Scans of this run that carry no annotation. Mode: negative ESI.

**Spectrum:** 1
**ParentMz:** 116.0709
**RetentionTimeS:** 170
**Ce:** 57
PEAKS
99.9249 = 100
116.0710 = 17
//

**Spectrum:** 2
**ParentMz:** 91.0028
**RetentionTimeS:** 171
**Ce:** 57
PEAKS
50.1084 = 97
75.8818 = 100
//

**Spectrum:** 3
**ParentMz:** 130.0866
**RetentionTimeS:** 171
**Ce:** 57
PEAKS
61.9871 = 35
99.9247 = 24
100.9261 = 7
115.9199 = 13
130.0867 = 100
//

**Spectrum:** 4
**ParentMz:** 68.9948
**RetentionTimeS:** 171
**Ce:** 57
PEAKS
56.1032 = 4
68.9948 = 100
//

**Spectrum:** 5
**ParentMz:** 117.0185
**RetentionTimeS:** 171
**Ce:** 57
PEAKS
99.9249 = 100
//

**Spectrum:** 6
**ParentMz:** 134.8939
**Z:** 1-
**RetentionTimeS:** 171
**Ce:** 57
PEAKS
63.4427 = 9
91.7459 = 8
99.9246 = 17
134.8939 = 100
//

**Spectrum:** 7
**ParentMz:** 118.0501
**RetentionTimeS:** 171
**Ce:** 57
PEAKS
72.0081 = 8
74.0235 = 12
88.0120 = 6
100.0596 = 6
100.9251 = 100
//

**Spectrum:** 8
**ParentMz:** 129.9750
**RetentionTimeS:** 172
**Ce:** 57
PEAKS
61.9872 = 100
77.8835 = 23
99.9246 = 50
//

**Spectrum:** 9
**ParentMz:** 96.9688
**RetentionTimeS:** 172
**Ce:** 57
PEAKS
78.9582 = 100
96.9685 = 11
//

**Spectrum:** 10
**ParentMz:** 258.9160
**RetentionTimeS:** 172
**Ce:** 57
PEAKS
93.6177 = 75
102.9482 = 94
143.4801 = 69
190.9276 = 100
204.5487 = 85
234.4332 = 79
//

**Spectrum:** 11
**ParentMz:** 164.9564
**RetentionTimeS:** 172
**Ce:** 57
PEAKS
58.5502 = 8
61.6306 = 7
62.6658 = 7
78.9581 = 92
96.9688 = 100
//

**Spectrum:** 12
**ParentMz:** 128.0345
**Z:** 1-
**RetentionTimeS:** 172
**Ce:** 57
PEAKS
52.8221 = 10
57.1286 = 9
61.4741 = 10
70.7717 = 10
128.0346 = 100
//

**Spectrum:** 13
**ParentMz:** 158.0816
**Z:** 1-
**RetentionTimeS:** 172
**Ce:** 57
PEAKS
56.4058 = 47
62.8379 = 46
124.4131 = 42
158.0817 = 100
//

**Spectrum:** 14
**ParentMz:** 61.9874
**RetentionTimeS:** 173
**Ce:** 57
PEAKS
50.7521 = 1
52.2276 = 2
61.9874 = 100
//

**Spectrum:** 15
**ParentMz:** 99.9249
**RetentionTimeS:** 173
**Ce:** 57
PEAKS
55.7413 = 9
61.7755 = 14
64.7525 = 10
99.9248 = 100
//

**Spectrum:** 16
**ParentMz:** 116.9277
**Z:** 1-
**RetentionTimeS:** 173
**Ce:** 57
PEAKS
99.9249 = 69
116.9277 = 100
//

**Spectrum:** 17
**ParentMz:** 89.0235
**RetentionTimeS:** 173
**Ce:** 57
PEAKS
51.5799 = 100
//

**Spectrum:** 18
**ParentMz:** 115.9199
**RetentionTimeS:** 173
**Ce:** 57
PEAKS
56.0133 = 4
99.9249 = 81
108.9039 = 4
115.9198 = 100
//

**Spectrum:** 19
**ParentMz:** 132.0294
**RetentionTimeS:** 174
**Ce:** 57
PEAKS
88.0395 = 100
98.1285 = 43
132.0297 = 67
//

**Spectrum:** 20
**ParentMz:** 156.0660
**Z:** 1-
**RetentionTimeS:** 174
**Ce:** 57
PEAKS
53.8396 = 38
106.8593 = 47
109.7018 = 39
139.2841 = 41
156.0661 = 100
//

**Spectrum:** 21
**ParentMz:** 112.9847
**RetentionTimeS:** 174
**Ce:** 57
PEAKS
68.9949 = 100
//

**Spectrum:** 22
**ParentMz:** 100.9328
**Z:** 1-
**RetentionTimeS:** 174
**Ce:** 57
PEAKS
51.1139 = 49
100.9329 = 100
//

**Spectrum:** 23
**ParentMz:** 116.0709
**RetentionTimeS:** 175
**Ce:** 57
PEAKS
68.0930 = 6
99.9249 = 100
116.0707 = 33
//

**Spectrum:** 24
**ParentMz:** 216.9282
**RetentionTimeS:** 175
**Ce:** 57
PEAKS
78.9581 = 100
96.9687 = 83
99.9249 = 17
116.9274 = 22
198.9165 = 18
199.8500 = 15
//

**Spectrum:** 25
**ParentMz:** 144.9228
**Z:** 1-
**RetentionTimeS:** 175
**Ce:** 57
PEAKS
54.5432 = 19
62.4726 = 18
115.9201 = 100
//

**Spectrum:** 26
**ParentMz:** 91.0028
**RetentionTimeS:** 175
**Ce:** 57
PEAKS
51.3214 = 83
59.8169 = 75
82.2411 = 100
//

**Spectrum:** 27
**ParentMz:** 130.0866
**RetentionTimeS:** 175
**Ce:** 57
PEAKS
61.9873 = 15
76.3754 = 8
102.8373 = 8
108.5946 = 8
113.0955 = 8
130.0864 = 100
//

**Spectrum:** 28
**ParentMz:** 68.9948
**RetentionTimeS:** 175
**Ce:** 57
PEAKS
58.4147 = 6
68.9948 = 100
//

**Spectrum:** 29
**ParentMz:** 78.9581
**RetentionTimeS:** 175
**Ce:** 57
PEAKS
53.1912 = 2
76.8883 = 2
78.9581 = 100
//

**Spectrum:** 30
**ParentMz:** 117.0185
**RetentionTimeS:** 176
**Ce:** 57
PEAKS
73.0285 = 4
99.9249 = 100
//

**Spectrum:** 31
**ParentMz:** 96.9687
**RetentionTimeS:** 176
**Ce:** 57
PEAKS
78.9581 = 100
96.9688 = 12
//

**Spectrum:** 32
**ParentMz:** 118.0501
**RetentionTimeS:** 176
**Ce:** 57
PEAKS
74.0235 = 19
95.1282 = 10
100.9251 = 100
108.9611 = 8
//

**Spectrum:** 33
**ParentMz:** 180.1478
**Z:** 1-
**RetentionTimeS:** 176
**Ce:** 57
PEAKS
138.1257 = 100
180.1476 = 12
//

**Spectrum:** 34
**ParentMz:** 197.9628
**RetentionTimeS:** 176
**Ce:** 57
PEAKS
61.9874 = 95
68.9949 = 34
72.9095 = 26
103.9757 = 100
112.9846 = 46
165.9637 = 28
//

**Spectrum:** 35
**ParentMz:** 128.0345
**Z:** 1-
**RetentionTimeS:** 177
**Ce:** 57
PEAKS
78.1138 = 7
84.3271 = 7
128.0346 = 100
//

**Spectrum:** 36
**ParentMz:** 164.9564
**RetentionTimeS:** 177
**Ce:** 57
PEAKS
78.9582 = 100
82.9231 = 5
96.9688 = 98
111.9669 = 6
134.0898 = 6
164.9561 = 5
//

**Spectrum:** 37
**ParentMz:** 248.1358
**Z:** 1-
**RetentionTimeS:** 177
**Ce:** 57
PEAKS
51.6012 = 6
57.3441 = 6
75.8276 = 8
138.1258 = 100
148.3550 = 5
176.9085 = 6
180.1476 = 70
185.7560 = 7
//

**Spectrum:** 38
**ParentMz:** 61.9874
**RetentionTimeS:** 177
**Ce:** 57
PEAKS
55.3626 = 2
60.2892 = 1
61.9875 = 100
//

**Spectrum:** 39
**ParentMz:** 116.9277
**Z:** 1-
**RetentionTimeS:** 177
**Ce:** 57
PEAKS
99.9249 = 75
116.9277 = 100
//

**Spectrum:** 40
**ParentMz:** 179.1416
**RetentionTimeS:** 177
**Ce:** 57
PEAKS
78.9577 = 17
89.9124 = 6
99.0453 = 5
137.1196 = 100
160.9005 = 5
162.1142 = 7
179.1407 = 15
//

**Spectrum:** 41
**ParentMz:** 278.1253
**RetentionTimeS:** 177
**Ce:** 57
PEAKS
50.9203 = 15
77.0131 = 18
78.9580 = 100
96.9688 = 98
180.0121 = 19
//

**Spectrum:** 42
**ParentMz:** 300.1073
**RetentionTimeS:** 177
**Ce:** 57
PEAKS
51.0116 = 31
60.9024 = 37
78.9581 = 87
96.9687 = 100
114.0459 = 33
138.1260 = 59
154.8882 = 33
160.9386 = 32
180.1480 = 60
228.0421 = 34
279.6933 = 33
//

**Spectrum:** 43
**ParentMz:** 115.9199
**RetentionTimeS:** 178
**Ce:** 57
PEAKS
52.0479 = 7
99.9249 = 89
115.9198 = 100
//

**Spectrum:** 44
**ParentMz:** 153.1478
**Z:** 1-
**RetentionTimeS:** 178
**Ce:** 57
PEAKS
68.9585 = 5
78.9580 = 11
110.9197 = 7
153.1479 = 100
//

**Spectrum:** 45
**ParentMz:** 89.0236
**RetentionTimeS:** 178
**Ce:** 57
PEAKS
72.1298 = 54
77.3492 = 45
89.0232 = 100
//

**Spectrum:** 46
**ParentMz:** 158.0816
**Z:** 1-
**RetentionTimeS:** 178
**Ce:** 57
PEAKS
73.0681 = 36
99.9251 = 54
108.0124 = 35
116.1365 = 31
123.8429 = 33
150.9460 = 38
158.0820 = 100
//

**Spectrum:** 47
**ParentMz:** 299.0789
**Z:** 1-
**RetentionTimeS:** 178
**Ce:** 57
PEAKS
88.8668 = 64
124.1397 = 55
168.0515 = 54
241.7770 = 51
271.0837 = 100
//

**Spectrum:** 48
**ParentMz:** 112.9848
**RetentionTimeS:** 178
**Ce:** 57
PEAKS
68.9948 = 100
112.9848 = 4
//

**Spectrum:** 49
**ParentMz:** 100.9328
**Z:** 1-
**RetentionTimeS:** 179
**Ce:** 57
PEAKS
60.7152 = 43
78.8275 = 44
100.9326 = 100
//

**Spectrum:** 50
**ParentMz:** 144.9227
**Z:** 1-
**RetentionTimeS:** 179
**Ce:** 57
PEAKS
51.5778 = 16
82.3296 = 20
115.9196 = 100
//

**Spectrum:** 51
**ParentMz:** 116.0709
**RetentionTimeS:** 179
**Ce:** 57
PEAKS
85.9804 = 4
88.0395 = 6
99.9250 = 100
116.0707 = 15
//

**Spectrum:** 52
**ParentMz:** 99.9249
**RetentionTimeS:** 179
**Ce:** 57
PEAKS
78.9281 = 12
84.8333 = 14
99.9249 = 100
//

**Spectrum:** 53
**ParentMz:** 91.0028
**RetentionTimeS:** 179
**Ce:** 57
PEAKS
64.2620 = 100
68.7884 = 73
72.9121 = 83
86.5549 = 73
//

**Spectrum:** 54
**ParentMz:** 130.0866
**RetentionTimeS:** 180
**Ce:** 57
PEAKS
61.9874 = 16
95.8923 = 7
99.9247 = 15
130.0867 = 100
//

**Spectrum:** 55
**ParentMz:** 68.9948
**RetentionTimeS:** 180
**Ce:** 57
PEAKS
50.6081 = 5
68.9948 = 100
//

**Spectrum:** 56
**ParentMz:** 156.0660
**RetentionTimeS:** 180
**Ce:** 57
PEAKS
62.6224 = 68
66.3519 = 62
68.5622 = 72
84.0138 = 90
105.3959 = 64
130.4600 = 66
148.0219 = 75
156.0664 = 100
//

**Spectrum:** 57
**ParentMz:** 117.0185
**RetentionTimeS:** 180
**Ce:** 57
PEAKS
99.9249 = 100
//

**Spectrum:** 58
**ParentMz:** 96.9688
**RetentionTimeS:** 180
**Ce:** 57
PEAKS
78.9581 = 100
96.9687 = 10
//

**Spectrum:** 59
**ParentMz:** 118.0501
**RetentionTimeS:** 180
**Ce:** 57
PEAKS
51.0434 = 8
72.0079 = 12
74.0239 = 16
100.9252 = 100
113.8931 = 11
//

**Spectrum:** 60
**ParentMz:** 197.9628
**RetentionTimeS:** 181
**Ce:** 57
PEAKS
61.9874 = 90
68.9948 = 41
103.9757 = 100
107.0067 = 15
112.9846 = 40
177.9024 = 21
193.9421 = 14
//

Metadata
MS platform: Thermo Q Exactive HF hybrid Orbitrap
Run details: run type: blank
Project: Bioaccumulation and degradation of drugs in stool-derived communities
